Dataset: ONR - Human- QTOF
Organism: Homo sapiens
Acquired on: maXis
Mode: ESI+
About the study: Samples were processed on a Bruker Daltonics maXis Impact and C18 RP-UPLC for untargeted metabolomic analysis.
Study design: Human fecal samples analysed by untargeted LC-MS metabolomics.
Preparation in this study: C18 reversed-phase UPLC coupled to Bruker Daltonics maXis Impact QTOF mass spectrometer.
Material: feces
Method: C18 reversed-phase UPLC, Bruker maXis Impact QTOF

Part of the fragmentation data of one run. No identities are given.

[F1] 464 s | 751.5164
msms = {751.5197: 100, 749.4456: 5, 227.1272: 2, 313.2145: 1, 184.0777: 1}

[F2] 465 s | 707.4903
msms = {707.4910: 100, 705.3696: 1, 90.9769: 1, 705.4360: 1, 644.0168: 1}

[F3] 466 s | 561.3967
msms = {561.3951: 100, 559.3662: 4, 559.3334: 4, 558.3398: 2, 547.3611: 2, 191.1061: 2, 191.1786: 2, 211.1512: 2, 125.0965: 2, 219.1405: 1}

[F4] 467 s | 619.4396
msms = {540.0057: 100, 619.4377: 84, 477.9889: 37, 558.0161: 33, 475.9942: 22, 393.9694: 22, 455.9879: 16, 415.9742: 15, 413.9756: 13, 331.9531: 11}

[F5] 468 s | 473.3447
msms = {473.3450: 100, 471.2934: 2}

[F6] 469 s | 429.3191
msms = {429.3193: 100, 311.2927: 8, 312.2989: 4, 261.1292: 3, 123.0437: 2, 158.9629: 2}

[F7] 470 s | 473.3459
msms = {473.3451: 100, 141.0905: 3}

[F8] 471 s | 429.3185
msms = {429.3195: 100, 311.2953: 17, 312.2956: 8, 158.9658: 8, 339.2165: 6, 177.1665: 5}

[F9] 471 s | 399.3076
msms = {399.3089: 100, 311.2928: 11, 310.3108: 5, 81.0703: 3, 343.2201: 3, 95.0848: 2, 129.0891: 2}

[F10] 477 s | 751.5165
msms = {751.5157: 100, 749.4493: 14, 748.4300: 8, 423.1987: 5, 542.8866: 4}

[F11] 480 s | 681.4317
msms = {681.4335: 100, 678.4872: 16, 679.4166: 12, 227.1254: 6, 678.4084: 4, 333.2029: 4}

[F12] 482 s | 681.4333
msms = {681.4332: 100, 678.4853: 18, 679.4141: 11, 211.0970: 3, 677.4695: 3, 189.1111: 3, 125.0964: 2, 493.3317: 2}

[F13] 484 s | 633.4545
msms = {633.4517: 100, 631.4245: 8, 631.3851: 5, 630.4045: 5}

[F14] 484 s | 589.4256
msms = {589.4267: 100, 558.0120: 9, 587.3890: 7, 587.5622: 6, 200.9521: 4, 587.3553: 4, 283.2702: 4}

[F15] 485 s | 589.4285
msms = {589.4286: 100, 587.5522: 11, 587.4039: 9, 558.0124: 8, 587.3384: 6, 586.0411: 5, 409.3435: 5, 229.1418: 4, 265.1437: 4, 209.0829: 4}

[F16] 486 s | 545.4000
msms = {545.4044: 100, 543.3244: 7, 171.0977: 6, 227.1274: 6, 175.1492: 6, 215.1270: 5, 481.3655: 4, 163.1468: 4, 401.2607: 4, 375.2563: 4}

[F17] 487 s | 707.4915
msms = {707.4941: 100, 705.4174: 52, 227.1264: 12, 521.3431: 8, 125.0966: 8, 517.3065: 7, 131.0844: 5}

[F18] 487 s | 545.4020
msms = {545.4025: 100, 543.3312: 11, 227.1286: 10, 125.0954: 6, 123.0410: 6, 231.1717: 5, 509.3786: 5, 107.0855: 5, 121.1006: 5, 298.8736: 5}

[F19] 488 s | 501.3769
msms = {501.3767: 100, 499.3656: 6, 128.9528: 5, 197.0793: 4}

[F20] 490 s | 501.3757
msms = {501.3779: 100, 349.1939: 6}

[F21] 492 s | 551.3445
msms = {509.2764: 100, 551.3466: 55, 549.3757: 46, 510.2846: 23, 548.3640: 23, 95.0865: 10}

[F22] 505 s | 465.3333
msms = {465.3357: 100, 463.3051: 15}

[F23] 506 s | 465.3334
msms = {465.3333: 100, 463.3018: 14}

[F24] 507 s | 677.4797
msms = {677.4827: 100, 674.4265: 6, 675.4446: 6, 200.9529: 4, 675.4136: 3, 95.0507: 3}

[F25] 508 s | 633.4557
msms = {633.4532: 100, 631.4109: 11, 519.2579: 3, 520.2609: 2}

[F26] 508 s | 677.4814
msms = {677.4810: 100, 675.4302: 16, 349.2637: 7, 200.9531: 4, 637.4462: 3}

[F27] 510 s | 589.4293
msms = {589.4300: 100, 411.3624: 61, 412.3673: 16, 587.5534: 7, 519.2633: 4, 413.3688: 4, 587.3936: 2, 429.3750: 2, 135.1149: 2, 317.1762: 1}

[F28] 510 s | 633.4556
msms = {633.4559: 100, 631.4116: 10, 207.1006: 4}

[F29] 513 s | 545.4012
msms = {545.4025: 100, 383.2987: 4, 543.3690: 3, 119.0846: 3, 384.3002: 3, 151.1122: 3, 543.3257: 2}

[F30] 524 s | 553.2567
msms = {550.6293: 100, 553.2565: 95, 551.6329: 50, 419.1806: 9, 298.3437: 4, 551.3486: 3}

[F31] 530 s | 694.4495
msms = {694.4464: 100, 691.4656: 6, 692.4866: 4, 125.0962: 4, 216.9212: 3, 692.4393: 3, 311.2950: 3}

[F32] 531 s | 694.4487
msms = {694.4484: 100, 691.4951: 7, 692.4813: 5, 311.2949: 3, 165.0885: 3, 267.1193: 3, 171.1031: 3}

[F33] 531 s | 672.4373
msms = {672.4332: 100, 669.4330: 5, 670.4285: 5, 200.9490: 4, 211.0946: 3, 216.9254: 3, 311.2921: 3, 427.3591: 3, 135.0802: 2}

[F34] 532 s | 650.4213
msms = {650.4219: 100, 647.4727: 6, 648.4791: 4, 648.4313: 4, 83.0825: 3, 265.1428: 3, 647.3796: 3, 89.0654: 2, 133.0843: 2, 171.1057: 2}

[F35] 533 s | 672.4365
msms = {672.4332: 100, 670.4358: 6, 669.4401: 5}

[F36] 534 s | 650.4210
msms = {650.4201: 100, 647.4687: 27, 648.4670: 10, 648.4207: 3, 359.2176: 2, 128.9508: 2, 589.3452: 2, 590.3486: 2, 647.3758: 2}

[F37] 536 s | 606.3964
msms = {606.3958: 100, 603.4440: 15, 604.4429: 6, 603.3754: 3, 283.2610: 2, 89.0616: 2, 200.9515: 2, 235.1302: 1, 563.3290: 1, 209.0801: 1}

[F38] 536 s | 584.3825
msms = {584.3807: 100, 558.0148: 5, 581.3729: 2, 261.1474: 2, 133.0863: 2, 581.4243: 2, 317.1735: 2, 311.2949: 1, 475.9943: 1}

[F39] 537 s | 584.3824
msms = {584.3819: 100, 558.0128: 5, 317.1694: 2, 283.2599: 2, 177.1114: 2, 581.2814: 1, 237.1167: 1, 183.1008: 1, 581.3497: 1}

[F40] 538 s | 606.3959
msms = {606.3953: 100, 603.4412: 21, 604.4521: 9, 603.3814: 4, 535.3379: 4, 211.0923: 3, 200.9516: 3, 275.1696: 2, 283.2672: 2, 359.2102: 2}

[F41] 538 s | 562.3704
msms = {562.3687: 100, 559.4127: 18, 310.3107: 12, 282.2801: 10, 560.4194: 9, 299.3069: 4, 281.2941: 3, 283.2802: 3, 507.3542: 3, 233.1163: 3}

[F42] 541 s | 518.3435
msms = {518.3417: 100, 515.3895: 30, 516.3972: 10, 127.1128: 5, 299.0610: 4, 193.0855: 3, 515.3361: 3}

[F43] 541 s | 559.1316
msms = {559.1293: 100, 557.3902: 10, 261.1452: 8, 109.1022: 7, 216.9225: 6, 520.3146: 6, 313.2750: 6, 233.1150: 5, 283.2647: 5, 505.3549: 5}

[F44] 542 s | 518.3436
msms = {518.3441: 100, 515.3879: 11, 516.3797: 3, 209.0752: 3}

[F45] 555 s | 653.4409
msms = {653.4395: 100, 651.4069: 28, 211.0940: 18, 465.3348: 8, 650.4432: 5, 200.9594: 5, 195.0978: 4, 363.1771: 4}

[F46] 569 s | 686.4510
msms = {686.4488: 100, 683.4922: 6, 227.1260: 4, 157.0840: 4, 209.0820: 4, 684.4565: 4}

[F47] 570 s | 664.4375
msms = {664.4348: 100, 311.2971: 14, 661.4371: 6, 662.4703: 3, 184.8887: 2, 388.2577: 2, 304.8248: 2, 548.3738: 2}

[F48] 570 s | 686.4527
msms = {686.4491: 100, 683.4401: 6, 684.4434: 5, 339.1447: 5}

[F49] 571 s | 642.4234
msms = {642.4258: 100, 317.1744: 6, 311.2963: 6, 283.2600: 6, 639.4194: 5, 639.6169: 5, 312.3015: 4, 184.8901: 3, 346.7924: 3, 391.3041: 3}

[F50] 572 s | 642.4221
msms = {642.4249: 100, 283.2680: 10, 311.2952: 9, 284.2678: 8, 317.1767: 7, 639.4529: 7, 312.2986: 6, 639.4166: 5, 237.1115: 4, 184.8905: 4}

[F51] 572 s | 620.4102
msms = {540.0057: 100, 477.9897: 39, 558.0169: 33, 475.9947: 22, 455.9864: 20, 393.9714: 18, 620.4100: 18, 415.9732: 12, 413.9781: 12, 541.0073: 10}

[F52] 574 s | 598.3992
msms = {598.3995: 100, 200.9503: 7, 307.1644: 4, 184.8855: 3, 595.4276: 3, 209.0798: 3, 221.1153: 3, 242.8510: 3, 309.1671: 3, 325.1231: 2}

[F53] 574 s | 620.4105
msms = {540.0063: 100, 477.9893: 33, 558.0172: 28, 393.9708: 18, 455.9886: 18, 475.9927: 15, 415.9741: 13, 413.9761: 12, 620.4094: 12, 541.0101: 11}

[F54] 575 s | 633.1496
msms = {633.1506: 100, 357.0674: 8, 631.4497: 4, 355.0706: 4, 598.3914: 3, 333.2073: 3, 631.4077: 3, 286.0133: 3, 356.0647: 2, 283.2635: 2}

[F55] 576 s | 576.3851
msms = {576.3846: 100, 573.4117: 5, 574.4459: 4, 137.1332: 3, 319.1681: 3, 210.0838: 2}

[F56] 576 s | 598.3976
msms = {598.3995: 100, 200.9506: 7, 123.0406: 7, 184.8894: 4, 163.0730: 4, 409.3549: 3, 596.3788: 3, 166.0998: 3, 391.2446: 3, 295.1499: 3}

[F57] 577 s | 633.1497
msms = {633.1492: 100, 357.0668: 7, 631.4532: 7, 355.0687: 7, 356.0656: 5, 631.3968: 5, 223.0622: 5, 599.3986: 5, 227.0415: 4, 287.0123: 4}

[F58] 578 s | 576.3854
msms = {576.3845: 100, 573.3694: 6, 184.8902: 4, 216.9204: 4, 574.4194: 4, 507.3665: 3, 181.0867: 3, 311.1781: 3, 403.2144: 3}

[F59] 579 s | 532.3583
msms = {532.3562: 100, 193.0836: 6, 184.8890: 6, 529.3906: 6, 173.1320: 5, 530.4219: 5, 227.1289: 5}

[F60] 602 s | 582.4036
msms = {582.4020: 100, 579.6669: 16, 558.0163: 8, 184.8891: 6, 580.6786: 4, 80.9492: 4, 255.1200: 4, 579.3815: 4, 578.6559: 3}
